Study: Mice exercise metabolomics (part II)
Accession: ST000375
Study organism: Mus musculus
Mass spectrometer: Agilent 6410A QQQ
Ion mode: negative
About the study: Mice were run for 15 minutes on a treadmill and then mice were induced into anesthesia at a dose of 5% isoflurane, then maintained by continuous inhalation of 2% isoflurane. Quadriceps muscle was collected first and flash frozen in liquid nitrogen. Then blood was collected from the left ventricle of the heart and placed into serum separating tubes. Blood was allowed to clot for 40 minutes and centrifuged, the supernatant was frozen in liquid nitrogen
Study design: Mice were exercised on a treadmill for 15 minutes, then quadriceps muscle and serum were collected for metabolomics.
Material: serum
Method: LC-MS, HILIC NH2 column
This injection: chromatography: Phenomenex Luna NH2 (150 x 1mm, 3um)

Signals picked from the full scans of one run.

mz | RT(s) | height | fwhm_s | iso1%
129.098 | 1690 | 1.1e3 | 35 | -
341.115 | 1690 | 8.5e2 | 16 | -
235.187 | 1690 | 8.0e2 | 12 | -
233.005 | 1691 | 1.8e3 | 10 | -
277.130 | 1691 | 8.1e2 | 20 | -
253.023 | 1692 | 1.2e3 | 12 | -
195.911 | 1692 | 8.0e2 | 34 | -
377.096 | 1693 | 9.0e2 | 5 | -
250.989 | 1693 | 8.7e2 | 9 | -
272.891 | 1694 | 1.5e3 | 60 | -
248.051 | 1694 | 1.2e3 | 17 | -
175.169 | 1694 | 9.9e2 | 57 | -
292.898 | 1695 | 1.7e3 | 82 | -
248.056 | 1695 | 1.1e3 | 15 | -
209.073 | 1696 | 1.7e3 | 31 | -
280.990 | 1696 | 1.1e3 | 14 | -
180.999 | 1696 | 8.8e2 | 31 | -
263.057 | 1696 | 8.6e2 | 6 | -
449.292 | 1696 | 7.6e2 | 6 | -
250.986 | 1697 | 1.0e3 | 16 | -
241.221 | 1697 | 1.0e3 | 11 | -
211.939 | 1697 | 7.8e2 | 14 | -
284.275 | 1698 | 1.0e3 | 60 | -
394.984 | 1699 | 9.0e2 | 52 | -
330.925 | 1700 | 1.1e3 | 62 | -
235.004 | 1700 | 9.7e2 | 68 | -
421.018 | 1701 | 1.0e3 | 5 | -
262.076 | 1701 | 8.9e2 | 33 | -
257.932 | 1701 | 7.5e2 | 6 | -
235.118 | 1701 | 7.2e2 | 35 | -
291.109 | 1702 | 1.0e3 | 9 | -
195.043 | 1702 | 1.0e3 | 27 | -
310.905 | 1702 | 1.0e3 | 10 | -
705.996 | 1702 | 9.8e2 | 110 | -
444.977 | 1702 | 8.8e2 | 28 | -
171.108 | 1702 | 8.5e2 | 14 | -
196.916 | 1702 | 8.3e2 | 11 | -
327.021 | 1703 | 7.7e2 | 9 | -
241.225 | 1704 | 9.2e2 | 20 | -
361.197 | 1704 | 8.3e2 | 29 | -
341.042 | 1704 | 7.5e2 | 13 | -
198.961 | 1705 | 9.3e2 | 50 | -
286.110 | 1705 | 8.2e2 | 15 | -
1031.971 | 1705 | 8.1e2 | 12 | -
199.177 | 1706 | 1.1e3 | 53 | -
168.967 | 1706 | 8.0e2 | 20 | -
280.993 | 1707 | 9.5e2 | 15 | -
364.893 | 1708 | 1.0e3 | 24 | -
330.928 | 1708 | 1.0e3 | 14 | -
175.167 | 1708 | 8.6e2 | 13 | -
958.971 | 1708 | 8.2e2 | 32 | -
261.129 | 1708 | 8.0e2 | 10 | -
285.054 | 1709 | 1.8e3 | 61 | -
205.060 | 1709 | 7.8e2 | 28 | -
265.042 | 1711 | 8.1e2 | 13 | -
235.004 | 1711 | 7.3e2 | 14 | -
433.291 | 1712 | 1.0e3 | 10 | -
334.150 | 1712 | 8.7e2 | 12 | -
197.001 | 1712 | 7.8e2 | 29 | -
251.101 | 1712 | 7.6e2 | 7 | -
180.998 | 1712 | 7.3e2 | 8 | -
186.983 | 1713 | 1.3e3 | 11 | -
209.077 | 1714 | 1.6e3 | 11 | -
121.035 | 1714 | 1.1e3 | 93 | -
257.932 | 1714 | 1.0e3 | 29 | -
489.286 | 1714 | 8.6e2 | 34 | -
487.293 | 1714 | 8.1e2 | 5 | -
176.934 | 1714 | 7.3e2 | 20 | -
98.957 | 1715 | 9.8e2 | 40 | -
211.070 | 1715 | 9.7e2 | 28 | -
281.253 | 1716 | 8.6e2 | 21 | -
196.912 | 1716 | 8.6e2 | 23 | -
644.963 | 1716 | 7.9e2 | 80 | -
209.943 | 1717 | 1.1e3 | 19 | -
286.106 | 1717 | 9.8e2 | 17 | -
327.025 | 1717 | 9.2e2 | 18 | -
727.999 | 1717 | 8.3e2 | 37 | -
318.158 | 1717 | 7.8e2 | 13 | -
293.182 | 1718 | 1.4e3 | 19 | -
225.087 | 1718 | 1.0e3 | 33 | -
447.267 | 1718 | 8.5e2 | 22 | -
285.057 | 1719 | 1.5e3 | 11 | -
176.987 | 1720 | 1.0e3 | 37 | -
325.028 | 1721 | 1.7e3 | 50 | -
461.287 | 1721 | 7.7e2 | 17 | -
141.022 | 1722 | 1.3e3 | 37 | -
494.975 | 1722 | 9.1e2 | 43 | -
195.040 | 1723 | 9.0e2 | 25 | -
341.118 | 1724 | 1.1e3 | 27 | -
234.011 | 1724 | 9.0e2 | 22 | -
275.115 | 1725 | 1.7e3 | 74 | -
248.051 | 1726 | 1.1e3 | 21 | -
241.223 | 1726 | 1.1e3 | 33 | -
235.187 | 1726 | 7.2e2 | 20 | -
473.281 | 1727 | 7.7e2 | 8 | -
230.993 | 1728 | 1.3e3 | 89 | -
277.129 | 1728 | 7.8e2 | 6 | -
256.242 | 1729 | 1.8e3 | 28 | -
330.987 | 1729 | 1.1e3 | 10 | -
152.946 | 1730 | 9.1e2 | 5 | -
339.040 | 1731 | 1.2e3 | 35 | -
310.910 | 1731 | 9.7e2 | 35 | -
1031.980 | 1731 | 9.0e2 | 46 | -
214.922 | 1731 | 8.0e2 | 17 | -
272.890 | 1732 | 1.7e3 | 89 | -
286.109 | 1732 | 1.1e3 | 13 | -
280.994 | 1733 | 9.9e2 | 23 | -
130.999 | 1734 | 9.8e2 | 11 | -
318.152 | 1734 | 7.6e2 | 12 | -
326.035 | 1736 | 1.0e3 | 24 | -
287.919 | 1737 | 1.2e3 | 67 | -
310.906 | 1737 | 9.0e2 | 16 | -
195.040 | 1737 | 8.7e2 | 11 | -
377.090 | 1737 | 8.3e2 | 10 | -
170.839 | 1737 | 7.8e2 | 33 | -
297.830 | 1737 | 7.5e2 | 31 | -
330.986 | 1738 | 1.1e3 | 17 | -
329.101 | 1738 | 8.3e2 | 18 | -
176.930 | 1738 | 7.4e2 | 9 | -
473.288 | 1739 | 7.6e2 | 12 | -
277.128 | 1740 | 8.7e2 | 18 | -
253.023 | 1741 | 1.5e3 | 20 | -
211.069 | 1741 | 9.6e2 | 21 | -
380.983 | 1741 | 8.5e2 | 13 | -
444.977 | 1743 | 8.9e2 | 7 | -
394.982 | 1743 | 8.2e2 | 28 | -
291.104 | 1743 | 8.1e2 | 5 | -
377.094 | 1743 | 7.9e2 | 9 | -
364.894 | 1744 | 1.1e3 | 24 | -
196.911 | 1744 | 8.2e2 | 9 | -
339.041 | 1745 | 1.2e3 | 9 | -
744.955 | 1745 | 1.0e3 | 69 | -
198.963 | 1745 | 7.9e2 | 13 | -
345.094 | 1745 | 7.7e2 | 16 | -
330.924 | 1746 | 1.4e3 | 51 | -
176.988 | 1746 | 1.1e3 | 25 | -
230.922 | 1746 | 1.0e3 | 54 | -
256.242 | 1747 | 1.6e3 | 15 | -
175.169 | 1747 | 1.0e3 | 29 | -
433.289 | 1747 | 7.7e2 | 20 | -
271.092 | 1748 | 1.6e3 | 12 | -
155.954 | 1748 | 1.3e3 | 28 | -
263.065 | 1748 | 1.2e3 | 9 | -
152.945 | 1748 | 7.7e2 | 23 | -
292.894 | 1749 | 1.3e3 | 17 | -
180.995 | 1749 | 8.3e2 | 13 | -
234.008 | 1749 | 7.9e2 | 26 | -
261.132 | 1750 | 9.4e2 | 14 | -
265.038 | 1750 | 9.4e2 | 15 | -
341.112 | 1750 | 8.0e2 | 19 | -
195.043 | 1750 | 7.7e2 | 10 | -
318.157 | 1750 | 7.3e2 | 28 | -
339.037 | 1751 | 1.2e3 | 11 | -
248.052 | 1751 | 1.1e3 | 17 | -
489.272 | 1752 | 7.3e2 | 7 | -
251.098 | 1753 | 9.2e2 | 16 | -
473.284 | 1753 | 7.4e2 | 5 | -
594.968 | 1754 | 7.3e2 | 95 | -
225.086 | 1756 | 1.1e3 | 67 | -
727.998 | 1757 | 9.8e2 | 91 | -
280.989 | 1758 | 1.2e3 | 25 | -
133.001 | 1758 | 1.1e3 | 88 | -
297.826 | 1759 | 8.1e2 | 11 | -
277.129 | 1759 | 7.3e2 | 18 | -
271.091 | 1760 | 1.3e3 | 28 | -
230.991 | 1760 | 1.1e3 | 26 | -
209.076 | 1761 | 1.5e3 | 10 | -
326.038 | 1761 | 1.1e3 | 14 | -
141.023 | 1763 | 1.4e3 | 14 | -
325.024 | 1764 | 1.4e3 | 19 | -
209.938 | 1764 | 1.1e3 | 13 | -
195.042 | 1765 | 7.5e2 | 9 | -
195.038 | 1766 | 8.3e2 | 8 | -
211.068 | 1767 | 1.2e3 | 8 | -
192.077 | 1767 | 9.9e2 | 8 | -
377.092 | 1767 | 8.4e2 | 17 | -
274.059 | 1769 | 1.1e3 | 88 | -
263.061 | 1769 | 1.1e3 | 16 | -
199.177 | 1769 | 1.1e3 | 9 | -
292.897 | 1769 | 1.0e3 | 18 | -
325.028 | 1770 | 1.3e3 | 6 | -
198.961 | 1770 | 9.8e2 | 30 | -
293.183 | 1771 | 1.4e3 | 124 | -
330.982 | 1771 | 1.3e3 | 55 | -
134.899 | 1771 | 9.0e2 | 14 | -
130.996 | 1771 | 8.5e2 | 10 | -
430.978 | 1771 | 7.8e2 | 123 | -
180.995 | 1771 | 7.4e2 | 9 | -
152.946 | 1772 | 1.1e3 | 23 | -
286.109 | 1772 | 7.6e2 | 21 | -
234.929 | 1774 | 1.7e3 | 73 | -
281.254 | 1774 | 1.1e3 | 31 | -
225.091 | 1774 | 8.4e2 | 10 | -
285.053 | 1775 | 1.8e3 | 43 | -
256.243 | 1775 | 1.5e3 | 25 | -
314.908 | 1775 | 8.3e2 | 12 | -
334.151 | 1775 | 8.2e2 | 45 | -
261.136 | 1775 | 8.2e2 | 18 | -
155.951 | 1776 | 9.8e2 | 10 | -
129.097 | 1777 | 1.3e3 | 116 | -
280.991 | 1777 | 1.1e3 | 39 | -
234.008 | 1777 | 9.2e2 | 16 | -
394.980 | 1777 | 7.6e2 | 36 | -
339.042 | 1778 | 1.3e3 | 9 | -
380.981 | 1778 | 1.2e3 | 104 | -
199.176 | 1778 | 1.1e3 | 7 | -
211.072 | 1778 | 9.8e2 | 11 | -
327.024 | 1778 | 9.4e2 | 11 | -
326.034 | 1778 | 8.5e2 | 7 | -
180.999 | 1778 | 8.2e2 | 5 | -
196.909 | 1778 | 8.2e2 | 91 | -
269.249 | 1778 | 7.7e2 | 9 | -
325.025 | 1779 | 1.5e3 | 52 | -
330.925 | 1779 | 9.3e2 | 25 | -
202.058 | 1779 | 7.5e2 | 8 | -
310.906 | 1779 | 7.3e2 | 31 | -
156.955 | 1780 | 1.2e3 | 31 | -
444.978 | 1780 | 1.1e3 | 37 | -
121.034 | 1780 | 9.6e2 | 80 | -
155.955 | 1780 | 9.5e2 | 8 | -
958.973 | 1780 | 9.1e2 | 90 | -
364.893 | 1780 | 8.6e2 | 60 | -
176.986 | 1781 | 9.8e2 | 33 | -
180.997 | 1781 | 7.7e2 | 5 | -
185.161 | 1782 | 8.6e2 | 12 | -
361.192 | 1782 | 7.8e2 | 11 | -
195.043 | 1782 | 7.8e2 | 13 | -
274.057 | 1783 | 9.5e2 | 33 | -
214.920 | 1784 | 9.4e2 | 65 | -
205.060 | 1784 | 8.2e2 | 50 | -
175.168 | 1785 | 8.8e2 | 37 | -
341.039 | 1785 | 7.5e2 | 65 | -
156.952 | 1787 | 1.2e3 | 25 | -
195.038 | 1787 | 8.4e2 | 10 | -
292.896 | 1788 | 1.1e3 | 43 | -
230.919 | 1789 | 1.2e3 | 9 | -
263.056 | 1789 | 1.1e3 | 5 | -
269.251 | 1789 | 8.4e2 | 11 | -
180.994 | 1789 | 7.9e2 | 5 | -
487.293 | 1790 | 1.1e3 | 12 | -
227.205 | 1792 | 1.7e3 | 15 | -
241.222 | 1792 | 1.2e3 | 51 | -
261.133 | 1792 | 9.5e2 | 41 | -
649.079 | 1792 | 7.4e2 | 39 | -
339.038 | 1793 | 1.4e3 | 23 | -
265.040 | 1793 | 1.1e3 | 15 | -
326.034 | 1793 | 1.0e3 | 9 | -
287.916 | 1793 | 9.5e2 | 71 | -
286.110 | 1793 | 7.5e2 | 4 | -
230.990 | 1794 | 1.1e3 | 43 | -
209.940 | 1794 | 1.1e3 | 73 | -
744.956 | 1794 | 1.0e3 | 21 | -
318.156 | 1794 | 7.8e2 | 11 | -
94.985 | 1794 | 7.7e2 | 6 | -
211.069 | 1795 | 1.2e3 | 166 | -
209.073 | 1796 | 1.8e3 | 72 | -
225.086 | 1796 | 1.1e3 | 6 | -
329.099 | 1796 | 9.5e2 | 23 | -
262.075 | 1796 | 8.4e2 | 7 | -
250.985 | 1796 | 7.3e2 | 4 | -
199.174 | 1797 | 1.2e3 | 52 | -
430.973 | 1797 | 7.3e2 | 11 | -
155.952 | 1798 | 1.2e3 | 61 | -
235.004 | 1798 | 1.1e3 | 64 | -
286.106 | 1798 | 8.3e2 | 6 | -
318.152 | 1799 | 8.1e2 | 13 | -
487.286 | 1799 | 7.9e2 | 30 | -
141.019 | 1800 | 1.5e3 | 17 | -
272.887 | 1801 | 1.4e3 | 17 | -
327.024 | 1801 | 1.0e3 | 18 | -
122.972 | 1801 | 9.0e2 | 83 | -
176.987 | 1802 | 1.2e3 | 29 | -
744.948 | 1802 | 8.1e2 | 9 | -
235.187 | 1802 | 7.7e2 | 66 | -
341.039 | 1804 | 7.9e2 | 12 | -
241.220 | 1805 | 1.0e3 | 11 | -
175.165 | 1805 | 8.3e2 | 7 | -
644.964 | 1805 | 7.8e2 | 40 | -
280.991 | 1807 | 1.1e3 | 14 | -
134.901 | 1807 | 7.3e2 | 14 | -
494.973 | 1809 | 1.1e3 | 101 | -
265.035 | 1810 | 1.1e3 | 11 | -
263.061 | 1813 | 1.2e3 | 44 | -
174.065 | 1814 | 1.3e3 | 55 | -
281.254 | 1814 | 1.1e3 | 42 | 27
744.955 | 1814 | 9.3e2 | 12 | -
175.167 | 1814 | 9.3e2 | 15 | -
194.938 | 1815 | 1.7e3 | 9 | -
326.038 | 1815 | 8.9e2 | 5 | -
155.950 | 1816 | 9.2e2 | 8 | -
134.900 | 1817 | 7.6e2 | 12 | -
275.110 | 1818 | 1.1e3 | 5 | -
265.040 | 1818 | 9.2e2 | 9 | -
1033.987 | 1819 | 1.1e3 | 209 | -
126.909 | 1820 | 1.3e3 | 118 | -
644.963 | 1820 | 8.7e2 | 112 | -
156.954 | 1821 | 1.0e3 | 14 | -
341.114 | 1822 | 7.3e2 | 19 | -
170.837 | 1822 | 7.3e2 | 70 | -
377.095 | 1823 | 8.0e2 | 8 | -
241.222 | 1825 | 1.4e3 | 61 | -
1031.978 | 1825 | 1.1e3 | 198 | -
544.970 | 1826 | 9.0e2 | 18 | -
214.922 | 1826 | 8.0e2 | 10 | -
192.072 | 1826 | 8.0e2 | 14 | -
117.004 | 1826 | 7.2e2 | 39 | -
285.052 | 1827 | 1.5e3 | 32 | -
253.024 | 1827 | 1.3e3 | 44 | -
330.983 | 1827 | 8.5e2 | 20 | -
487.293 | 1827 | 8.1e2 | 6 | -
594.965 | 1828 | 7.5e2 | 134 | -
225.085 | 1829 | 1.1e3 | 32 | -
274.057 | 1829 | 1.0e3 | 27 | -
253.222 | 1829 | 8.6e2 | 20 | -
326.033 | 1830 | 1.2e3 | 70 | -
152.944 | 1830 | 9.3e2 | 34 | -
292.895 | 1830 | 7.7e2 | 33 | -
271.093 | 1831 | 1.4e3 | 23 | -
233.929 | 1831 | 1.4e3 | 75 | -
257.823 | 1831 | 7.3e2 | 23 | -
250.988 | 1832 | 9.8e2 | 10 | -
325.027 | 1833 | 1.4e3 | 11 | -
230.990 | 1833 | 1.0e3 | 13 | -
230.921 | 1833 | 9.5e2 | 117 | -
280.994 | 1834 | 7.4e2 | 11 | -
705.995 | 1835 | 9.1e2 | 50 | -
138.944 | 1835 | 8.5e2 | 19 | -
194.939 | 1837 | 1.8e3 | 28 | -
330.924 | 1837 | 9.5e2 | 35 | -
234.006 | 1837 | 8.4e2 | 17 | -
174.960 | 1839 | 1.6e3 | 67 | -
272.888 | 1839 | 1.3e3 | 36 | -
156.955 | 1840 | 8.3e2 | 12 | -
195.040 | 1840 | 8.2e2 | 13 | -
487.295 | 1840 | 7.4e2 | 8 | -
293.183 | 1841 | 1.1e3 | 71 | -
248.054 | 1842 | 1.0e3 | 10 | -
171.107 | 1842 | 8.8e2 | 4 | -
175.166 | 1842 | 7.9e2 | 9 | -
325.025 | 1843 | 1.7e3 | 19 | -
133.001 | 1843 | 7.9e2 | 46 | -
271.090 | 1844 | 1.6e3 | 17 | -
248.050 | 1844 | 1.3e3 | 69 | -
263.058 | 1844 | 1.2e3 | 11 | -
235.004 | 1844 | 9.5e2 | 28 | -
225.084 | 1845 | 1.1e3 | 22 | -
277.129 | 1845 | 9.3e2 | 14 | -
336.904 | 1846 | 1.6e3 | 41 | -
255.827 | 1846 | 7.3e2 | 27 | -
186.979 | 1849 | 1.2e3 | 70 | -
176.987 | 1849 | 1.2e3 | 56 | -
330.984 | 1850 | 1.1e3 | 5 | -
235.002 | 1850 | 8.1e2 | 6 | -
334.147 | 1850 | 7.5e2 | 19 | -
380.980 | 1851 | 8.3e2 | 65 | -
327.030 | 1851 | 7.6e2 | 8 | -
230.993 | 1852 | 9.0e2 | 24 | -
261.133 | 1852 | 8.2e2 | 15 | -
339.036 | 1853 | 1.3e3 | 11 | -
274.056 | 1853 | 1.1e3 | 17 | -
175.167 | 1853 | 9.2e2 | 71 | -
209.073 | 1855 | 1.8e3 | 119 | -
336.903 | 1855 | 1.3e3 | 84 | -
263.061 | 1855 | 1.2e3 | 43 | -
271.092 | 1856 | 1.2e3 | 15 | -
235.006 | 1856 | 9.4e2 | 5 | -
329.096 | 1856 | 8.1e2 | 8 | -
327.020 | 1858 | 7.6e2 | 18 | -
180.994 | 1859 | 1.1e3 | 8 | -
269.251 | 1859 | 7.9e2 | 43 | -
339.039 | 1860 | 1.3e3 | 127 | -
275.112 | 1860 | 1.2e3 | 47 | -
330.980 | 1861 | 1.0e3 | 27 | -
195.036 | 1861 | 8.7e2 | 25 | -
649.077 | 1861 | 7.5e2 | 41 | -
235.003 | 1862 | 9.6e2 | 15 | -
312.912 | 1863 | 9.5e2 | 95 | -
272.886 | 1863 | 9.2e2 | 28 | -
198.961 | 1865 | 8.3e2 | 33 | -
325.026 | 1866 | 1.7e3 | 33 | -
174.063 | 1866 | 1.1e3 | 44 | -
285.052 | 1867 | 1.4e3 | 27 | 23
98.956 | 1867 | 8.0e2 | 31 | -
327.025 | 1867 | 7.3e2 | 6 | -
194.937 | 1868 | 1.4e3 | 11 | -
286.108 | 1869 | 1.0e3 | 61 | -
487.296 | 1869 | 9.2e2 | 11 | -
250.984 | 1869 | 7.9e2 | 19 | -
194.941 | 1870 | 1.4e3 | 14 | -
192.073 | 1871 | 9.4e2 | 31 | -
291.106 | 1871 | 7.3e2 | 10 | -
275.114 | 1872 | 1.2e3 | 15 | -
199.177 | 1872 | 1.1e3 | 15 | -
272.891 | 1872 | 1.0e3 | 7 | -
156.953 | 1872 | 9.6e2 | 52 | -
230.992 | 1872 | 9.4e2 | 10 | -
205.057 | 1873 | 7.3e2 | 47 | -
250.043 | 1874 | 7.5e2 | 25 | -
181.001 | 1875 | 8.9e2 | 10 | -
267.039 | 1875 | 7.4e2 | 8 | -
